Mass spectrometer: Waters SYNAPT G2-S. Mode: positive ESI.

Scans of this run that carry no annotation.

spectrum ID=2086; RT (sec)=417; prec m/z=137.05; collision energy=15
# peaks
(62.23, 83)
(62.96, 91)
(64.61, 100)
(69.06, 71)
(74.69, 86)
(79.37, 64)
(85.60, 77)
(93.30, 74)
(114.01, 57)
(125.56, 97)
$$$$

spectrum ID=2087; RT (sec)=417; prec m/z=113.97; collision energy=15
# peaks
(56.83, 7)
(58.51, 6)
(60.59, 21)
(77.01, 100)
$$$$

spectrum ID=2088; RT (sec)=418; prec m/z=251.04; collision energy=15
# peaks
(120.54, 100)
(120.98, 24)
(126.94, 32)
(129.18, 26)
(139.03, 47)
(150.92, 22)
(206.61, 23)
(211.01, 32)
(211.02, 27)
(233.15, 35)
$$$$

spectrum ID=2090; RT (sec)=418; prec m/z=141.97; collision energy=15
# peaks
(95.97, 100)
(96.06, 79)
(103.96, 38)
(115.25, 45)
$$$$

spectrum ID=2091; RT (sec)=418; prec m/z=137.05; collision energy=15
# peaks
(96.97, 22)
(97.01, 57)
(119.04, 75)
(137.05, 100)
$$$$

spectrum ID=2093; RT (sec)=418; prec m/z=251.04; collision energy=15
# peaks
(110.07, 58)
(121.07, 49)
(126.94, 88)
(134.07, 100)
(149.92, 48)
(158.11, 93)
(175.07, 66)
(197.13, 66)
(203.13, 51)
(242.21, 59)
$$$$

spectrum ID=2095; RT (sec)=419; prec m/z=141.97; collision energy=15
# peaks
(58.07, 100)
$$$$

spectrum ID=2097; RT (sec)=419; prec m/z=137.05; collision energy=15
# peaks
(59.42, 65)
(77.85, 36)
(82.89, 44)
(84.78, 40)
(86.80, 42)
(87.58, 60)
(115.02, 100)
(116.69, 78)
(126.68, 50)
(131.32, 36)
$$$$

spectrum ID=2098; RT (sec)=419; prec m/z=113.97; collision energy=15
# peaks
(55.16, 71)
(77.01, 100)
(84.84, 56)
$$$$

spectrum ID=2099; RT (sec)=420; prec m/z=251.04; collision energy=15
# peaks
(115.06, 44)
(117.08, 65)
(134.91, 79)
(134.98, 77)
(136.91, 31)
(136.96, 45)
(160.12, 64)
(172.95, 40)
(192.99, 100)
(211.16, 44)
$$$$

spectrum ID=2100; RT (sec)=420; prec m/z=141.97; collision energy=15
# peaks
(100.96, 50)
(102.02, 45)
(116.07, 100)
$$$$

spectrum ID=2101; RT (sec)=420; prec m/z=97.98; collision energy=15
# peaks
(68.15, 100)
(69.10, 74)
(75.42, 82)
$$$$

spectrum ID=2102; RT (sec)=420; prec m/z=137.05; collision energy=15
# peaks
(96.97, 34)
(99.01, 100)
(119.05, 51)
$$$$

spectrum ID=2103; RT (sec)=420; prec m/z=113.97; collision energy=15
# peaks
(114.10, 100)
$$$$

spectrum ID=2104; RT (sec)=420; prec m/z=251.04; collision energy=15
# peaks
(83.92, 46)
(111.90, 33)
(117.08, 26)
(126.12, 47)
(144.93, 31)
(168.03, 40)
(190.52, 100)
(190.95, 41)
(205.10, 50)
(217.11, 25)
$$$$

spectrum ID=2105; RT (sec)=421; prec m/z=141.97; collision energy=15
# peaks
(71.59, 100)
(100.96, 82)
(127.07, 86)
(129.08, 61)
$$$$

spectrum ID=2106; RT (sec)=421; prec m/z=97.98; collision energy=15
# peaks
(93.42, 100)
$$$$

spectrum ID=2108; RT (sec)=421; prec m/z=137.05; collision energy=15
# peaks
(54.23, 53)
(57.01, 68)
(60.41, 53)
(63.25, 48)
(64.06, 68)
(71.42, 100)
(79.63, 57)
(85.17, 87)
(107.02, 64)
(118.02, 72)
$$$$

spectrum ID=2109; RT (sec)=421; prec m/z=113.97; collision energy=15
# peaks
(57.12, 62)
(58.66, 61)
(84.02, 92)
(102.98, 100)
$$$$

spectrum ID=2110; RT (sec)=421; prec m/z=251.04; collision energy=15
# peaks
(131.94, 11)
(146.93, 9)
(165.47, 100)
(171.02, 19)
(186.22, 10)
(190.96, 12)
(200.11, 8)
(207.09, 8)
(208.15, 8)
(216.69, 11)
$$$$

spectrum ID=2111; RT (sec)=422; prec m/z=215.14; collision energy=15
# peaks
(56.12, 74)
(72.15, 58)
(114.96, 74)
(131.04, 73)
(132.98, 69)
(166.03, 79)
(170.11, 86)
(202.94, 49)
(215.03, 96)
(215.14, 100)
$$$$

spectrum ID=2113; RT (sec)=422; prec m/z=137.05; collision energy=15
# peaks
(96.97, 100)
$$$$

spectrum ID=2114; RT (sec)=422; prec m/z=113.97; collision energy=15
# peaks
(77.01, 100)
(107.19, 68)
$$$$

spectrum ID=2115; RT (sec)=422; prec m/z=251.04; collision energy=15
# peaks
(91.06, 91)
(124.68, 42)
(126.94, 66)
(132.91, 41)
(146.96, 83)
(164.10, 100)
(195.05, 92)
(195.63, 50)
(208.92, 68)
(235.04, 66)
$$$$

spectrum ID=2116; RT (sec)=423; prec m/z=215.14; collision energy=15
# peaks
(104.99, 58)
(118.01, 66)
(118.93, 32)
(127.03, 61)
(128.07, 43)
(150.98, 41)
(152.45, 46)
(161.07, 40)
(199.08, 38)
(215.14, 100)
$$$$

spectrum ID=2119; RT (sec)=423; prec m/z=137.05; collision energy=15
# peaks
(61.63, 47)
(62.15, 58)
(70.41, 65)
(74.70, 100)
(74.87, 53)
(81.31, 48)
(81.99, 42)
(90.21, 47)
(91.90, 71)
(119.12, 51)
$$$$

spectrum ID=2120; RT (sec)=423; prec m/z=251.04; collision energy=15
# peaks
(50.57, 64)
(87.46, 67)
(125.86, 100)
(128.96, 82)
(133.91, 57)
(169.94, 48)
(195.78, 59)
(210.25, 43)
(225.88, 52)
(251.18, 98)
$$$$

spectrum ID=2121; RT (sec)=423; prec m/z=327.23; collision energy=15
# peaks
(89.07, 58)
(128.89, 88)
(172.87, 100)
(202.89, 48)
(205.55, 61)
(218.05, 67)
(222.03, 64)
(246.88, 83)
(249.04, 51)
(256.97, 73)
$$$$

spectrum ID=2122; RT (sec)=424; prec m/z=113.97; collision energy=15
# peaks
(77.02, 100)
(97.51, 89)
(99.43, 89)
$$$$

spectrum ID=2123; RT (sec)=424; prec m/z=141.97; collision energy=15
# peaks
(86.50, 67)
(97.41, 62)
(101.45, 100)
$$$$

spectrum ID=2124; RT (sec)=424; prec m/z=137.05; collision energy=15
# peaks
(96.05, 81)
(98.97, 100)
$$$$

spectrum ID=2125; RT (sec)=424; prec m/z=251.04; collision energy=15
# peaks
(56.97, 48)
(128.96, 71)
(147.04, 53)
(147.13, 52)
(148.95, 89)
(175.91, 68)
(184.13, 76)
(193.00, 91)
(248.62, 100)
(251.17, 97)
$$$$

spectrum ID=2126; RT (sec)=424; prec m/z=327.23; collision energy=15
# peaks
(89.07, 100)
(144.88, 42)
(172.87, 61)
(184.92, 35)
(233.10, 37)
(237.94, 50)
(246.88, 51)
(264.37, 92)
(292.16, 41)
(294.94, 33)
$$$$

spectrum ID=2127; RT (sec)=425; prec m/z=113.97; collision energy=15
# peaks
(77.01, 100)
(86.62, 42)
$$$$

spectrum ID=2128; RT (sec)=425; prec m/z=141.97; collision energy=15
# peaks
(75.34, 100)
$$$$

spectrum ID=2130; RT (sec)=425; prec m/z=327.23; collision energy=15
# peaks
(50.43, 90)
(55.00, 78)
(61.44, 60)
(62.78, 98)
(94.61, 93)
(98.08, 72)
(146.98, 60)
(215.18, 78)
(264.77, 100)
(288.54, 61)
$$$$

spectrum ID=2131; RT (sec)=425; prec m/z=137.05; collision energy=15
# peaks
(74.71, 50)
(90.90, 44)
(91.06, 36)
(97.23, 33)
(104.99, 22)
(113.29, 64)
(121.03, 100)
(121.10, 61)
(130.74, 79)
(137.04, 19)
$$$$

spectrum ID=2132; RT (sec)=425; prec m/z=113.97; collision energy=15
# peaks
(59.49, 76)
(114.10, 100)
$$$$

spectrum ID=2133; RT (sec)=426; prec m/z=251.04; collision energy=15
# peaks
(123.59, 47)
(130.93, 30)
(148.06, 100)
(172.95, 21)
(196.99, 35)
(204.96, 19)
(210.15, 38)
(225.61, 18)
(234.18, 20)
(251.18, 33)
$$$$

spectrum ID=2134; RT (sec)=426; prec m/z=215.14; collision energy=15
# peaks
(86.98, 25)
(127.09, 27)
(135.07, 29)
(136.50, 32)
(138.05, 25)
(148.00, 51)
(156.62, 81)
(172.02, 31)
(215.13, 38)
(215.14, 100)
$$$$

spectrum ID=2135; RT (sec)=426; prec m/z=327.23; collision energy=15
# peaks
(89.07, 42)
(133.10, 41)
(169.10, 44)
(190.10, 64)
(225.04, 59)
(226.47, 64)
(231.03, 49)
(246.88, 62)
(270.97, 46)
(324.21, 100)
$$$$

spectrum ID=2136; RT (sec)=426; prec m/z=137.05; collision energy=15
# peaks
(77.00, 83)
(91.06, 37)
(92.57, 66)
(116.02, 100)
(121.10, 41)
(124.03, 41)
(124.53, 96)
$$$$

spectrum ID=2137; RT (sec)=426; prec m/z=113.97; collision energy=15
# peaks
(88.50, 100)
$$$$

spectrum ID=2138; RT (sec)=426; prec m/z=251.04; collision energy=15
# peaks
(101.83, 54)
(130.93, 43)
(147.97, 43)
(158.11, 69)
(193.18, 58)
(199.89, 52)
(210.15, 86)
(211.15, 100)
(249.13, 43)
(251.09, 42)
$$$$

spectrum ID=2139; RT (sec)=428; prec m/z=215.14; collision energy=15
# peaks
(78.99, 100)
(111.06, 64)
(113.00, 64)
(130.94, 64)
(135.05, 68)
(141.08, 77)
(144.02, 74)
(157.08, 95)
(173.05, 74)
(215.15, 78)
$$$$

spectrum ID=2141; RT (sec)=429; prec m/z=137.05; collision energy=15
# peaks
(63.31, 42)
(63.47, 47)
(65.80, 40)
(66.96, 40)
(67.48, 48)
(68.33, 43)
(72.89, 42)
(85.00, 41)
(101.09, 39)
(106.09, 100)
$$$$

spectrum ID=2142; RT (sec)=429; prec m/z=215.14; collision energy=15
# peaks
(79.06, 46)
(95.99, 100)
(101.56, 33)
(102.22, 29)
(114.96, 34)
(144.09, 37)
(164.91, 33)
(190.76, 96)
(207.59, 44)
(210.99, 47)
$$$$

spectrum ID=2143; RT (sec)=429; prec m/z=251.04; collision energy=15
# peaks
(104.18, 100)
(117.08, 31)
(127.08, 18)
(131.97, 24)
(133.08, 22)
(149.92, 22)
(192.99, 22)
(206.10, 21)
(213.00, 17)
(232.12, 30)
$$$$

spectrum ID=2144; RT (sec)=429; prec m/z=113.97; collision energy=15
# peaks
(77.01, 100)
(77.01, 75)
$$$$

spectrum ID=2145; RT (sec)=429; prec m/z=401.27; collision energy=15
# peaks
(84.05, 24)
(125.04, 46)
(142.09, 30)
(162.03, 54)
(171.96, 27)
(245.22, 26)
(292.01, 54)
(297.02, 32)
(321.24, 100)
(329.98, 35)
$$$$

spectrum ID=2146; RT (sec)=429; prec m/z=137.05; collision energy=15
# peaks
(55.11, 100)
(57.93, 75)
(98.97, 45)
(115.13, 35)
(118.06, 93)
$$$$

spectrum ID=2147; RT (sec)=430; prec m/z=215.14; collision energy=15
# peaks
(110.98, 30)
(115.02, 38)
(116.00, 39)
(132.91, 46)
(137.05, 57)
(138.03, 35)
(144.01, 36)
(148.95, 43)
(198.08, 44)
(215.14, 100)
$$$$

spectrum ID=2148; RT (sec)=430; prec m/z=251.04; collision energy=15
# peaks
(109.07, 50)
(126.14, 62)
(126.94, 73)
(135.00, 37)
(135.06, 36)
(165.00, 88)
(172.95, 100)
(173.11, 59)
(194.99, 38)
(236.20, 37)
$$$$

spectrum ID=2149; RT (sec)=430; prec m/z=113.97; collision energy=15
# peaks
(61.98, 32)
(77.01, 100)
$$$$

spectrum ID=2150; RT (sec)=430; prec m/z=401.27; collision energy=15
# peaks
(87.05, 43)
(101.07, 57)
(160.92, 50)
(161.65, 52)
(177.13, 44)
(248.99, 52)
(251.11, 65)
(255.86, 100)
(275.12, 48)
(287.13, 43)
$$$$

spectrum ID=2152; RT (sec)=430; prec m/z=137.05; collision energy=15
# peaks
(52.67, 84)
(65.93, 100)
(70.50, 94)
(74.07, 75)
(83.11, 48)
(86.79, 52)
(102.77, 63)
(109.53, 63)
(112.98, 58)
(134.36, 72)
$$$$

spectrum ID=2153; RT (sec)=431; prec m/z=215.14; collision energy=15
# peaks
(77.73, 44)
(95.99, 27)
(106.96, 32)
(112.98, 34)
(114.96, 100)
(139.14, 38)
(155.08, 27)
(156.08, 34)
(161.09, 37)
(215.14, 72)
$$$$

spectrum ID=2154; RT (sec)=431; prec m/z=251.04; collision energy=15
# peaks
(52.77, 57)
(120.98, 34)
(128.96, 35)
(136.98, 32)
(148.67, 36)
(149.03, 35)
(160.01, 34)
(186.12, 100)
(193.00, 48)
(240.45, 27)
$$$$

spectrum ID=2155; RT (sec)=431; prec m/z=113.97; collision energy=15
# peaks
(72.94, 100)
(73.05, 19)
$$$$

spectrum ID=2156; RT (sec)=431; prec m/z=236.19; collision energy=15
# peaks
(70.96, 41)
(93.08, 28)
(124.01, 28)
(137.05, 100)
(138.06, 65)
(147.06, 30)
(168.08, 18)
(189.05, 34)
(204.11, 24)
(213.06, 18)
$$$$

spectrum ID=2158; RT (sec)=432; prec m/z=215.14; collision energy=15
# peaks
(96.49, 42)
(96.52, 47)
(114.00, 33)
(118.98, 39)
(132.01, 53)
(152.07, 34)
(166.09, 38)
(186.12, 32)
(215.14, 100)
(215.15, 50)
$$$$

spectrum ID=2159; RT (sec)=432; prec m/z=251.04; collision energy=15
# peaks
(93.98, 58)
(132.93, 56)
(134.03, 45)
(190.95, 50)
(193.00, 100)
(196.03, 68)
(199.09, 77)
(213.98, 79)
(222.36, 62)
(236.91, 46)
$$$$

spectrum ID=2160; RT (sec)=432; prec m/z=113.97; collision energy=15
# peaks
(77.01, 75)
(99.27, 100)
$$$$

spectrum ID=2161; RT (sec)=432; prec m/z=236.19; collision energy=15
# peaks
(77.01, 19)
(92.97, 33)
(104.08, 22)
(114.02, 21)
(137.05, 100)
(146.08, 25)
(147.13, 32)
(159.04, 86)
(177.03, 21)
(219.17, 31)
$$$$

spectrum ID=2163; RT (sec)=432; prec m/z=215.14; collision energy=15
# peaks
(59.96, 50)
(74.48, 29)
(98.41, 26)
(122.80, 27)
(123.00, 37)
(151.72, 26)
(156.03, 26)
(170.83, 33)
(204.29, 31)
(215.14, 100)
$$$$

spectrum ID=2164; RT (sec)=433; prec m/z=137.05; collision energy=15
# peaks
(67.81, 41)
(69.18, 65)
(80.04, 67)
(80.05, 94)
(92.06, 100)
(124.53, 85)
(137.09, 44)
$$$$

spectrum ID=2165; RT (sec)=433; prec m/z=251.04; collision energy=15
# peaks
(70.07, 19)
(89.72, 100)
(91.06, 16)
(98.10, 49)
(126.96, 18)
(130.92, 23)
(153.26, 29)
(193.00, 16)
(234.03, 26)
(251.04, 22)
$$$$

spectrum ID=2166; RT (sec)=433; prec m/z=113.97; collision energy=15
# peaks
(77.01, 59)
(78.94, 39)
(114.05, 100)
$$$$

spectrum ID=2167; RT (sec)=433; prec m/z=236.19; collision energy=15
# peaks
(85.11, 100)
(95.06, 41)
(138.97, 59)
(175.12, 38)
(178.04, 47)
(195.04, 80)
(195.05, 64)
(196.09, 25)
(197.05, 43)
(210.14, 28)
$$$$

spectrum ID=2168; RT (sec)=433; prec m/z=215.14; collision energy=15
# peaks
(107.06, 37)
(123.00, 22)
(145.62, 13)
(146.99, 11)
(147.03, 15)
(147.10, 11)
(173.09, 21)
(185.98, 100)
(201.15, 10)
(215.14, 82)
$$$$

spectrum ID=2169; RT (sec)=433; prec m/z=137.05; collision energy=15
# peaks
(84.95, 94)
(91.06, 54)
(96.09, 41)
(116.98, 100)
(121.10, 62)
$$$$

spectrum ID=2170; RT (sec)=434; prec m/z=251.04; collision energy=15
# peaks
(52.17, 29)
(105.70, 100)
(121.12, 35)
(131.17, 41)
(131.94, 26)
(167.93, 29)
(173.95, 33)
(193.00, 37)
(225.13, 35)
(233.16, 27)
$$$$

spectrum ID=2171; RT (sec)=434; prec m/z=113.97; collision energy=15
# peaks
(56.26, 100)
$$$$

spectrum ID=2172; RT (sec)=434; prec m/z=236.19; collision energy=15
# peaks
(52.64, 35)
(115.10, 52)
(123.01, 100)
(134.91, 48)
(137.05, 81)
(166.97, 34)
(195.04, 50)
(197.09, 75)
(198.08, 54)
(236.07, 35)
$$$$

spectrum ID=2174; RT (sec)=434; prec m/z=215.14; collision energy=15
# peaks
(62.81, 20)
(69.29, 22)
(86.58, 41)
(96.33, 22)
(98.13, 32)
(132.32, 30)
(153.20, 22)
(155.67, 23)
(169.11, 24)
(215.14, 100)
$$$$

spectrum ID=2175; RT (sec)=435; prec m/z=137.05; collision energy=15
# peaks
(55.26, 54)
(67.26, 53)
(74.45, 81)
(79.06, 100)
(96.97, 41)
(100.35, 40)
(124.03, 60)
(127.55, 72)
$$$$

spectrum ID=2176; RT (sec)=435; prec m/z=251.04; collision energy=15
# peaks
(73.81, 36)
(126.94, 49)
(132.09, 36)
(143.36, 53)
(173.09, 100)
(181.09, 40)
(186.03, 71)
(192.96, 40)
(195.10, 65)
(238.12, 60)
$$$$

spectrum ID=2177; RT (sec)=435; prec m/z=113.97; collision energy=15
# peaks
(99.36, 100)
$$$$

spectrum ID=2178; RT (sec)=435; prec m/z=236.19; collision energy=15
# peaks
(92.15, 81)
(93.08, 68)
(116.00, 49)
(123.51, 100)
(130.98, 85)
(132.09, 92)
(165.13, 70)
(177.91, 70)
(195.05, 89)
(236.19, 65)
$$$$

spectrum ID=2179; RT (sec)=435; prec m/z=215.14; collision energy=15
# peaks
(104.99, 7)
(123.00, 10)
(133.93, 7)
(134.97, 7)
(139.03, 7)
(145.09, 11)
(154.01, 7)
(215.05, 7)
(215.14, 100)
(215.19, 9)
$$$$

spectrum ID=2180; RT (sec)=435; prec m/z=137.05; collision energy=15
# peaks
(97.98, 76)
(98.97, 49)
(120.09, 33)
(121.10, 33)
(124.03, 100)
(137.03, 99)
$$$$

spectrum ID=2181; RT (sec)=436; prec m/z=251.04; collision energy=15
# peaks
(86.76, 89)
(118.07, 54)
(128.95, 100)
(151.02, 49)
(168.19, 63)
(189.11, 49)
(193.00, 65)
(194.00, 68)
(195.04, 41)
(210.05, 74)
$$$$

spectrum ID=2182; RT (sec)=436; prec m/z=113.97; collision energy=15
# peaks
(67.25, 100)
$$$$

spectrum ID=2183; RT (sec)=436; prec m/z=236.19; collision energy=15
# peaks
(91.06, 27)
(108.04, 65)
(115.11, 100)
(119.08, 26)
(136.24, 25)
(141.08, 52)
(177.10, 25)
(179.94, 34)
(189.14, 28)
(213.05, 31)
$$$$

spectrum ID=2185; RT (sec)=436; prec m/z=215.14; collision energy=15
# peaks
(54.66, 50)
(61.02, 63)
(65.32, 52)
(75.78, 53)
(87.61, 52)
(94.01, 57)
(144.02, 54)
(168.00, 59)
(168.48, 58)
(215.14, 100)
$$$$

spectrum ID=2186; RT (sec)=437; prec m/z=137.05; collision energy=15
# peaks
(87.12, 92)
(88.49, 100)
(93.06, 80)
(96.97, 45)
(97.97, 62)
(103.10, 95)
(125.04, 100)
$$$$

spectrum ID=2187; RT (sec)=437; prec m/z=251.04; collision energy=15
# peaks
(65.91, 52)
(130.93, 91)
(149.07, 96)
(172.95, 91)
(176.85, 73)
(188.05, 74)
(190.95, 55)
(190.97, 66)
(224.12, 70)
(251.17, 100)
$$$$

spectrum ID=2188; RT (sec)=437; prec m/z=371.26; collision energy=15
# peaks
(71.65, 40)
(119.01, 44)
(121.02, 31)
(179.05, 100)
(190.91, 18)
(195.04, 61)
(195.05, 18)
(197.06, 20)
(237.10, 37)
(239.11, 18)
$$$$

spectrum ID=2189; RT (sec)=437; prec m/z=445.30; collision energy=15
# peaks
(109.07, 50)
(130.94, 72)
(174.90, 52)
(194.98, 63)
(225.11, 58)
(251.04, 100)
(294.53, 57)
(404.97, 52)
(406.06, 49)
(445.30, 72)
$$$$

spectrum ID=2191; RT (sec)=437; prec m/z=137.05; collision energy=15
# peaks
(96.97, 82)
(119.04, 82)
(119.09, 59)
(121.05, 100)
(124.03, 61)
(137.05, 36)
$$$$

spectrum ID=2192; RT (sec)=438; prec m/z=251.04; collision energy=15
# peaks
(112.92, 29)
(126.94, 63)
(128.96, 34)
(141.88, 45)
(169.01, 32)
(172.95, 100)
(190.14, 32)
(192.99, 28)
(194.97, 27)
(233.02, 35)
$$$$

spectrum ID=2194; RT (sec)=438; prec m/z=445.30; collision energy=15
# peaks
(87.05, 11)
(89.07, 26)
(97.46, 100)
(145.09, 10)
(242.58, 18)
(247.06, 13)
(247.09, 11)
(251.04, 19)
(309.04, 38)
(323.94, 34)
$$$$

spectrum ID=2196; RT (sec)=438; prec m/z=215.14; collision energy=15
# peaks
(54.28, 27)
(67.84, 23)
(74.10, 57)
(84.06, 26)
(93.14, 28)
(99.04, 23)
(104.73, 25)
(168.07, 30)
(199.01, 21)
(215.14, 100)
$$$$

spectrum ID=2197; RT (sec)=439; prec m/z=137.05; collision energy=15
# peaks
(96.97, 22)
(109.02, 29)
(115.02, 85)
(115.77, 34)
(124.03, 100)
(137.05, 35)
$$$$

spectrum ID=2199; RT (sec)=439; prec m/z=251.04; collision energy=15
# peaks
(67.06, 63)
(101.01, 72)
(130.93, 58)
(140.87, 68)
(159.13, 100)
(192.99, 70)
(194.98, 95)
(204.82, 53)
(208.92, 53)
(212.07, 81)
$$$$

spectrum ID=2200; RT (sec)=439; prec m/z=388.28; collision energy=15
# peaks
(89.07, 81)
(90.07, 41)
(133.10, 37)
(153.01, 50)
(179.05, 43)
(189.67, 40)
(202.02, 33)
(247.54, 39)
(308.04, 34)
(371.25, 100)
$$$$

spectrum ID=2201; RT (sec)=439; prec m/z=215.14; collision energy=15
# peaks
(79.06, 44)
(101.26, 27)
(114.99, 39)
(125.00, 35)
(130.93, 38)
(135.01, 40)
(183.06, 27)
(189.08, 62)
(215.14, 62)
(215.15, 100)
$$$$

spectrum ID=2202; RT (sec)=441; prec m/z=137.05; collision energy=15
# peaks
(54.02, 33)
(84.95, 46)
(94.54, 37)
(97.07, 100)
(113.00, 70)
$$$$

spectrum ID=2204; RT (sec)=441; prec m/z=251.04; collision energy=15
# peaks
(101.99, 45)
(125.88, 49)
(162.94, 66)
(167.13, 57)
(184.12, 47)
(195.05, 65)
(200.05, 60)
(231.16, 78)
(251.11, 52)
(251.17, 100)
$$$$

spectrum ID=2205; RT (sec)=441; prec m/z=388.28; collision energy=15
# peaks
(89.07, 100)
(97.07, 54)
(179.05, 87)
(189.08, 60)
(244.86, 67)
(251.12, 80)
(307.04, 90)
(315.13, 86)
(316.90, 69)
(368.24, 64)
$$$$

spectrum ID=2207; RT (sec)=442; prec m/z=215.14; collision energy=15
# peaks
(60.71, 51)
(65.35, 58)
(80.61, 48)
(87.41, 70)
(98.88, 73)
(103.23, 61)
(114.96, 100)
(215.11, 71)
(215.14, 57)
(215.14, 55)
$$$$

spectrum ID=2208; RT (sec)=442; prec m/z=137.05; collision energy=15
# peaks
(55.94, 90)
(63.17, 48)
(90.55, 18)
(98.97, 21)
(114.04, 58)
(120.00, 27)
(124.03, 100)
(124.03, 46)
(137.05, 29)
$$$$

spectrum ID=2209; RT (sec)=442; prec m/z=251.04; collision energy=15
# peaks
(61.17, 93)
(109.11, 56)
(123.91, 58)
(143.98, 67)
(145.11, 50)
(164.17, 68)
(172.95, 100)
(174.91, 45)
(190.94, 65)
(216.96, 50)
$$$$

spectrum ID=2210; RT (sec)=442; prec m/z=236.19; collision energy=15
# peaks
(54.00, 99)
(91.06, 41)
(137.05, 43)
(139.05, 42)
(140.02, 47)
(143.47, 42)
(157.09, 44)
(176.98, 36)
(212.57, 100)
(236.18, 76)
$$$$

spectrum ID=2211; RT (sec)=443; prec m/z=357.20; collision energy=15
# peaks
(110.07, 30)
(119.00, 34)
(152.30, 100)
(167.51, 29)
(179.05, 30)
(195.04, 34)
(220.61, 33)
(259.04, 46)
(275.11, 40)
(339.26, 29)
$$$$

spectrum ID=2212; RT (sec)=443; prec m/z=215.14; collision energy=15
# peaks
(66.93, 23)
(89.39, 71)
(123.00, 17)
(132.91, 14)
(144.10, 14)
(169.04, 25)
(175.02, 14)
(176.98, 14)
(196.05, 11)
(215.14, 100)
$$$$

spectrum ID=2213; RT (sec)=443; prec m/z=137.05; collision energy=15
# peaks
(57.27, 38)
(95.04, 100)
(97.01, 48)
(98.97, 33)
(100.95, 34)
(106.02, 73)
(121.70, 41)
$$$$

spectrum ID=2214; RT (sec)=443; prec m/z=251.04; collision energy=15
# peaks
(83.09, 52)
(107.09, 56)
(130.92, 87)
(137.97, 68)
(148.12, 52)
(164.07, 56)
(189.07, 65)
(191.07, 65)
(193.06, 58)
(194.00, 100)
$$$$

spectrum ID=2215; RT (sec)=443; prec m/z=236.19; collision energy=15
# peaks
(82.05, 31)
(116.06, 31)
(126.04, 31)
(129.08, 27)
(137.05, 41)
(152.92, 39)
(166.14, 33)
(195.05, 100)
(195.08, 34)
(206.12, 33)
$$$$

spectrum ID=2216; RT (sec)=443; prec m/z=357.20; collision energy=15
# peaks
(86.10, 73)
(109.08, 50)
(130.96, 36)
(137.06, 39)
(140.27, 66)
(174.04, 44)
(179.05, 100)
(179.05, 80)
(221.06, 48)
(233.12, 37)
$$$$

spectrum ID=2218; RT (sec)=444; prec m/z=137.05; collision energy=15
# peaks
(50.61, 47)
(51.02, 80)
(51.36, 52)
(55.01, 52)
(55.69, 100)
(65.48, 95)
(79.24, 45)
(116.32, 52)
(117.01, 72)
(127.16, 45)
$$$$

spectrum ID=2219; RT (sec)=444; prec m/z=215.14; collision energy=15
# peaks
(91.06, 32)
(93.08, 27)
(114.00, 26)
(114.96, 42)
(131.39, 45)
(144.02, 22)
(165.04, 33)
(182.11, 25)
(215.14, 100)
(215.16, 31)
$$$$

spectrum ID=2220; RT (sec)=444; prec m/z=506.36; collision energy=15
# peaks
(87.05, 12)
(89.07, 21)
(133.10, 15)
(172.06, 7)
(177.12, 9)
(185.45, 58)
(326.21, 7)
(445.48, 8)
(489.33, 100)
(490.33, 13)
$$$$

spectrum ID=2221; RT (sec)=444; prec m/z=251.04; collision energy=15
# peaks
(130.93, 33)
(133.86, 29)
(134.98, 34)
(135.09, 33)
(153.26, 40)
(194.97, 71)
(196.96, 100)
(218.14, 39)
(242.98, 48)
(251.18, 64)
$$$$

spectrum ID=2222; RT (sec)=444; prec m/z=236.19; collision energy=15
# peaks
(114.75, 95)
(115.07, 42)
(116.54, 64)
(156.03, 100)
(164.03, 53)
(166.09, 54)
(169.92, 85)
(172.17, 50)
(180.02, 58)
(195.05, 90)
$$$$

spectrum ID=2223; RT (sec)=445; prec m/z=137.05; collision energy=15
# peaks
(81.87, 100)
(97.07, 25)
(115.06, 35)
(116.02, 47)
(130.25, 100)
(134.71, 30)
$$$$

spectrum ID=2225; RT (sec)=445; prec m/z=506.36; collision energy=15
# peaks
(101.07, 14)
(145.10, 14)
(189.13, 14)
(302.83, 12)
(380.75, 15)
(458.32, 16)
(489.33, 100)
(489.34, 42)
(490.33, 13)
(490.34, 20)
$$$$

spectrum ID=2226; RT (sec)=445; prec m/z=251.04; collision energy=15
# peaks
(111.02, 56)
(115.06, 100)
(135.01, 61)
(138.97, 90)
(148.13, 96)
(171.30, 55)
(177.09, 53)
(195.12, 71)
(211.08, 51)
(219.08, 57)
$$$$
